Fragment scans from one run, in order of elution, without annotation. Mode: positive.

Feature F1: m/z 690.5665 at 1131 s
* 549.575;100
* 550.576;39
* 551.588;17
* 552.597;10
* 239.281;10
* 270.290;9
* 313.324;9
* 311.307;8
* 280.305;8
* 397.257;5
* 123.142;5
* 363.131;4
* 282.317;4
* 125.078;4

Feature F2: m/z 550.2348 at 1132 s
* 279.979;100
* 148.076;78
* 164.072;77
* 281.982;76
* 280.990;59
* 297.998;57
* 283.989;52
* 231.069;46
* 277.973;41
* 508.279;41
* 323.972;41
* 325.970;39
* 506.280;35
* 299.998;34

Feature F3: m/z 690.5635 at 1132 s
* 549.578;100
* 551.583;28
* 550.579;24
* 280.310;16
* 552.599;12
* 135.141;8
* 237.259;8
* 239.275;8
* 311.997;5
* 331.153;5
* 211.182;5
* 171.106;4
* 550.519;4
* 109.119;4

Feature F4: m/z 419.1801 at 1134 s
* 137.044;100
* 220.130;40
* 283.172;36
* 147.135;29
* 130.106;28
* 129.123;20
* 138.047;18
* 284.173;14
* 417.313;13
* 123.135;10
* 217.015;7
* 179.122;6
* 265.163;6
* 123.097;6

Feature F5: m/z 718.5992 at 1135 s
* 577.613;100
* 575.595;60
* 578.621;33
* 576.599;28
* 441.197;13
* 121.118;12
* 339.344;11
* 182.151;8
* 109.113;8
* 371.228;7
* 237.150;7
* 256.298;7
* 237.257;7
* 184.146;7

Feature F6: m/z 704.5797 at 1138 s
* 563.590;100
* 564.598;34
* 294.322;25
* 565.590;13
* 121.118;12
* 163.094;9
* 443.268;8
* 184.101;8
* 566.613;8
* 355.289;8
* 327.148;8
* 117.106;7
* 256.130;7
* 266.105;7

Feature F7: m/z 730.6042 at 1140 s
* 589.614;100
* 590.612;41
* 591.633;39
* 592.617;13
* 294.328;12
* 355.287;10
* 708.987;10
* 441.201;10
* 113.079;9
* 235.146;9
* 296.172;9
* 245.117;9
* 265.299;9
* 394.257;9

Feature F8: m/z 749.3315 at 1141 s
* 659.349;100
* 613.334;50
* 605.623;45
* 205.039;44
* 181.129;39
* 383.219;37
* 109.096;36
* 182.043;36
* 571.335;35
* 300.321;34
* 109.115;34
* 419.179;34
* 95.095;34
* 153.072;34

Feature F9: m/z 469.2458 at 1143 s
* 469.250;100
* 423.241;13
* 309.161;12
* 140.076;8
* 266.200;7
* 325.133;7
* 134.061;7
* 207.157;7
* 426.207;7
* 219.118;7
* 241.163;7
* 123.049;6
* 230.081;6
* 203.045;6

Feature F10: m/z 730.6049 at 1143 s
* 589.574;100
* 590.575;45
* 591.584;34
* 593.590;11
* 181.105;10
* 121.109;9
* 592.600;9
* 118.102;9
* 205.207;9
* 400.279;8
* 123.050;8
* 211.190;8
* 325.305;7
* 369.280;7

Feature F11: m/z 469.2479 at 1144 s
* 469.244;100
* 298.296;9
* 153.057;9
* 467.249;8
* 210.200;7
* 351.225;7
* 245.112;6
* 326.170;6
* 368.201;6
* 165.016;6
* 323.169;6
* 210.109;6
* 396.149;6
* 170.036;5

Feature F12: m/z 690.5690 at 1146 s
* 549.537;100
* 550.542;29
* 551.542;24
* 237.237;7
* 280.285;7
* 552.539;5
* 270.267;4
* 325.298;4
* 239.251;4
* 311.288;4
* 97.098;4
* 251.112;3
* 215.165;3
* 158.926;3

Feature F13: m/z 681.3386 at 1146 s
* 681.332;100
* 591.326;13
* 592.336;6
* 636.325;5
* 679.506;5
* 201.048;5
* 115.085;5
* 311.151;4
* 337.129;4
* 289.181;4
* 589.326;3
* 511.203;3
* 546.319;3
* 123.049;3

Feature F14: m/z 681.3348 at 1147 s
* 681.333;100
* 591.325;24
* 635.323;6
* 592.324;5
* 164.020;3
* 397.336;3
* 302.157;3
* 546.326;3
* 301.084;3
* 173.096;3
* 118.096;3
* 193.140;3
* 381.110;3
* 194.134;3

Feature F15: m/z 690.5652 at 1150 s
* 549.536;100
* 550.539;37
* 551.546;18
* 239.257;10
* 270.268;8
* 311.286;7
* 135.128;7
* 552.550;6
* 280.285;6
* 237.238;5
* 313.294;5
* 547.530;4
* 123.126;4
* 221.246;4

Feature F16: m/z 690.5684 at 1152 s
* 549.536;100
* 550.540;49
* 551.542;25
* 280.288;13
* 109.111;11
* 219.226;8
* 239.255;7
* 237.243;6
* 552.557;6
* 282.303;5
* 313.304;5
* 376.347;5
* 163.166;5
* 289.133;4

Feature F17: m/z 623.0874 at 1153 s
* 623.088;100
* 540.055;79
* 478.031;34
* 558.066;30
* 456.025;20
* 476.036;19
* 394.005;16
* 416.011;15
* 414.013;12
* 331.981;9
* 351.991;8
* 458.020;7
* 541.059;7
* 353.988;7

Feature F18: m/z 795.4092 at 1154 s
* 795.416;100
* 174.095;10
* 705.410;9
* 125.071;8
* 98.078;8
* 235.166;7
* 123.049;7
* 672.195;7
* 294.300;7
* 288.131;7
* 430.111;7
* 732.310;7
* 266.195;7
* 426.164;7

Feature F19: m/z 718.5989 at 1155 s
* 577.571;100
* 575.552;70
* 576.554;41
* 578.572;40
* 239.258;9
* 237.242;9
* 265.274;8
* 247.264;6
* 280.289;6
* 339.318;6
* 308.320;5
* 579.577;5
* 95.094;5
* 309.328;5

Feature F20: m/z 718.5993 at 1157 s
* 577.573;100
* 575.560;87
* 578.571;49
* 576.560;40
* 121.110;11
* 579.571;11
* 313.301;10
* 265.276;10
* 95.092;8
* 151.160;7
* 239.257;6
* 237.240;6
* 219.226;6
* 556.268;6

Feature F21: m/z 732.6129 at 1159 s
* 591.583;100
* 589.574;80
* 592.589;47
* 590.576;27
* 135.132;10
* 95.095;9
* 163.088;8
* 273.181;8
* 230.175;7
* 263.149;7
* 184.093;7
* 235.261;7
* 132.113;7
* 121.108;7

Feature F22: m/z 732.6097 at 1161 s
* 591.586;100
* 589.568;82
* 592.585;41
* 590.577;36
* 294.303;14
* 184.092;10
* 239.261;10
* 135.131;8
* 265.277;8
* 593.614;8
* 137.144;7
* 283.186;6
* 337.268;6
* 132.116;6

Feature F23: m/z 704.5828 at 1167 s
* 563.553;100
* 564.559;38
* 97.110;13
* 294.298;12
* 565.574;10
* 95.090;10
* 313.296;9
* 395.175;8
* 251.111;8
* 365.159;8
* 232.116;7
* 335.242;7
* 385.111;7
* 163.160;7

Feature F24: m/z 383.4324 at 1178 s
* 381.318;100
* 336.258;78
* 291.195;48
* 180.117;25
* 337.267;20
* 292.201;20
* 279.198;17
* 126.096;15
* 235.134;14
* 322.244;12
* 206.131;11
* 188.155;11
* 157.140;11
* 178.100;10

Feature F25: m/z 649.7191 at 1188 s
* 312.354;100
* 338.372;31
* 313.357;23
* 177.179;6
* 339.379;5
* 142.132;5
* 135.129;3
* 131.046;3
* 219.227;3
* 111.128;3
* 353.386;2
* 128.111;2
* 238.233;2
* 114.092;2

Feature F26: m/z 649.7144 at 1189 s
* 312.353;100
* 338.372;25
* 313.357;21
* 339.378;8
* 321.344;8
* 303.332;4
* 135.132;4
* 240.250;2
* 226.246;2
* 109.107;2

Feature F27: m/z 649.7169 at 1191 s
* 312.354;100
* 338.372;23
* 313.356;18
* 321.343;8
* 339.373;7
* 303.334;3
* 314.360;3
* 97.109;2
* 149.143;2

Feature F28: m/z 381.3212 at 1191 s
* 291.197;100
* 336.256;62
* 381.323;56
* 234.132;26
* 338.373;16
* 279.190;16
* 337.255;14
* 263.193;13
* 292.197;11
* 206.126;10
* 236.152;10
* 121.068;10
* 250.169;9
* 139.126;9

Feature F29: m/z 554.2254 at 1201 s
* 223.082;100
* 355.101;70
* 299.086;38
* 356.106;28
* 285.039;26
* 371.136;21
* 225.067;21
* 268.992;15
* 551.680;13
* 224.085;13
* 281.072;12
* 373.114;12
* 327.239;11
* 303.049;11

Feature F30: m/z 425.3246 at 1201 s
* 425.324;100
* 381.320;10
* 213.125;9
* 354.284;8
* 423.236;8
* 97.105;7
* 101.067;7
* 382.260;7
* 311.203;7
* 423.335;7
* 221.098;6
* 161.108;6
* 133.075;6
* 287.169;6

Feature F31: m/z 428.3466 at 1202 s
* 298.197;100
* 426.332;100
* 428.345;72
* 382.277;45
* 109.104;39
* 360.353;37
* 160.120;36
* 254.092;35
* 237.018;31
* 174.067;31
* 361.360;30
* 207.124;29
* 226.968;28
* 119.100;27

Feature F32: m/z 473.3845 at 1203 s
* 473.387;100
* 471.373;15
* 219.128;5
* 231.056;5
* 125.069;4
* 133.000;4
* 417.360;4
* 207.123;4
* 415.358;3
* 425.391;3
* 153.063;3
* 173.096;3
* 235.121;3
* 393.923;3

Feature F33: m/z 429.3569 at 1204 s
* 429.356;100
* 427.338;24
* 158.974;8
* 360.351;7
* 373.224;5
* 343.206;5
* 163.087;5
* 121.075;4
* 125.080;4
* 215.086;4
* 241.153;4
* 130.094;4
* 294.138;4
* 361.360;4

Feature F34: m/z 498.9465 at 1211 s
* 158.979;100
* 226.970;98
* 179.081;8
* 260.220;8
* 159.036;8
* 251.053;8
* 496.352;7
* 133.000;7
* 451.204;7
* 369.267;6
* 270.952;6
* 184.985;6
* 301.128;6
* 451.309;6

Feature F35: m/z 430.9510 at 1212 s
* 158.978;100
* 226.971;68
* 429.351;14
* 428.354;8
* 429.320;8
* 159.980;6
* 227.972;5
* 389.221;5
* 182.144;5
* 391.230;5
* 329.137;4
* 119.095;4
* 312.261;4
* 293.159;4

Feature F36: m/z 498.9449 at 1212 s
* 158.978;100
* 226.970;99
* 227.970;13
* 175.047;10
* 159.981;9
* 383.031;7
* 249.096;6
* 373.182;6
* 251.049;6
* 497.399;6
* 209.013;6
* 455.238;5
* 496.376;5
* 176.087;5

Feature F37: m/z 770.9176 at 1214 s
* 226.971;100
* 362.957;25
* 430.948;12
* 158.978;12
* 294.963;5
* 227.977;5
* 498.941;3

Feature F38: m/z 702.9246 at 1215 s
* 226.971;100
* 158.978;23
* 362.957;11
* 430.954;5
* 227.974;3
* 294.966;3

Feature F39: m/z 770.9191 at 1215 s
* 226.972;100
* 362.958;25
* 430.950;18
* 158.976;12
* 294.964;8
* 498.943;5
* 227.974;3

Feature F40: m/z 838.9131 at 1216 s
* 226.971;100
* 362.959;39
* 430.951;35
* 158.978;10
* 498.939;9
* 294.962;8
* 566.940;5
* 634.928;3
* 363.957;2

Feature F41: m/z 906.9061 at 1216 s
* 226.972;100
* 430.950;54
* 362.959;52
* 498.945;15
* 158.979;12
* 566.935;11
* 294.965;8
* 363.959;7
* 431.961;6
* 634.926;6
* 702.931;5
* 227.975;4
* 394.915;3
* 488.930;3

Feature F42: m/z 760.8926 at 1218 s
* 226.971;100
* 216.942;30
* 218.938;18
* 352.929;16
* 420.922;14
* 158.977;12
* 362.958;11
* 430.951;9
* 422.933;8
* 284.931;7
* 336.956;6
* 200.969;5
* 608.951;5
* 617.604;5

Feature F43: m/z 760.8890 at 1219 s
* 226.972;100
* 216.941;35
* 158.976;16
* 352.922;14
* 362.958;9
* 420.919;8
* 218.937;7
* 354.926;6
* 294.957;6
* 217.942;6
* 430.941;6
* 227.976;5
* 284.932;5
* 617.615;4

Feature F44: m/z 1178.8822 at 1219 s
* 430.950;100
* 226.971;93
* 634.935;65
* 566.937;55
* 362.960;53
* 702.922;46
* 498.944;41
* 158.978;31
* 770.915;30
* 294.966;12
* 635.933;12
* 906.909;11
* 242.956;10
* 703.917;10

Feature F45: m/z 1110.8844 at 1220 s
* 430.950;100
* 226.971;84
* 362.962;64
* 566.941;56
* 498.944;49
* 634.928;37
* 770.920;26
* 702.926;26
* 567.940;13
* 838.922;10
* 294.967;9
* 158.978;8
* 906.903;7
* 431.959;7

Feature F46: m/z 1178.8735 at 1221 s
* 226.972;100
* 430.953;71
* 566.936;42
* 498.944;37
* 634.935;37
* 702.913;36
* 362.961;25
* 770.920;24
* 838.911;21
* 906.904;14
* 772.932;13
* 242.944;12
* 703.916;9
* 338.110;8

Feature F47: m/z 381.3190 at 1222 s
* 381.317;100
* 336.259;50
* 291.197;35
* 126.101;23
* 234.139;21
* 225.181;16
* 292.196;13
* 279.192;11
* 293.209;9
* 180.119;8
* 206.141;8
* 112.086;7
* 178.139;7
* 263.162;6

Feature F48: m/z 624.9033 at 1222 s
* 622.084;100
* 623.088;16
* 540.053;14
* 226.971;8
* 216.942;5
* 558.067;5
* 478.025;4
* 158.979;4
* 218.937;3
* 476.035;3
* 394.003;3
* 541.058;2

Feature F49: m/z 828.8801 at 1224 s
* 226.970;100
* 352.924;33
* 216.941;27
* 420.928;21
* 362.963;12
* 422.916;12
* 284.929;11
* 354.927;10
* 556.903;10
* 430.961;9
* 251.053;9
* 488.921;9
* 336.952;7
* 218.946;6

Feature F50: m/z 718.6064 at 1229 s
* 577.569;100
* 575.554;74
* 578.578;36
* 576.560;20
* 212.962;14
* 294.308;11
* 237.242;10
* 140.079;9
* 226.974;9
* 314.314;9
* 579.582;9
* 239.264;8
* 308.324;8
* 111.129;7

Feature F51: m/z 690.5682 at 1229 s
* 549.534;100
* 547.521;82
* 551.544;50
* 550.543;41
* 95.093;29
* 237.248;17
* 548.529;16
* 239.258;13
* 282.302;13
* 311.283;11
* 97.110;11
* 220.230;10
* 164.934;10
* 313.303;9

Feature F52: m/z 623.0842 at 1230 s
* 623.086;100
* 540.052;72
* 558.065;29
* 478.029;27
* 476.036;17
* 394.008;15
* 456.027;12
* 541.057;12
* 414.012;12
* 351.991;11
* 416.012;10
* 331.982;9
* 392.006;4
* 290.954;4

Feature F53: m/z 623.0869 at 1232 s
* 623.086;100
* 540.053;83
* 478.031;38
* 558.069;26
* 394.004;26
* 456.026;18
* 476.036;16
* 416.007;16
* 541.057;13
* 414.011;13
* 331.984;12
* 289.968;10
* 351.991;9
* 458.020;7

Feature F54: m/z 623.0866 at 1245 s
* 623.088;100
* 540.056;87
* 478.031;34
* 558.068;23
* 394.008;19
* 476.035;18
* 456.030;16
* 414.013;12
* 331.985;11
* 416.009;10
* 541.056;9
* 351.992;6
* 289.971;6
* 287.974;6

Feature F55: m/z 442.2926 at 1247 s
* 270.266;100
* 210.240;30
* 211.241;15
* 228.251;12
* 382.273;10
* 424.236;10
* 196.959;9
* 362.820;8
* 167.065;7
* 183.172;7
* 442.296;7
* 356.067;7
* 354.353;7
* 389.275;7

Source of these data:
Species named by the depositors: Colostethus panamansis
Acquired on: maXis
Setting: dorsal skin
Extract: ethyl acetate
Medium: R2A broth
Data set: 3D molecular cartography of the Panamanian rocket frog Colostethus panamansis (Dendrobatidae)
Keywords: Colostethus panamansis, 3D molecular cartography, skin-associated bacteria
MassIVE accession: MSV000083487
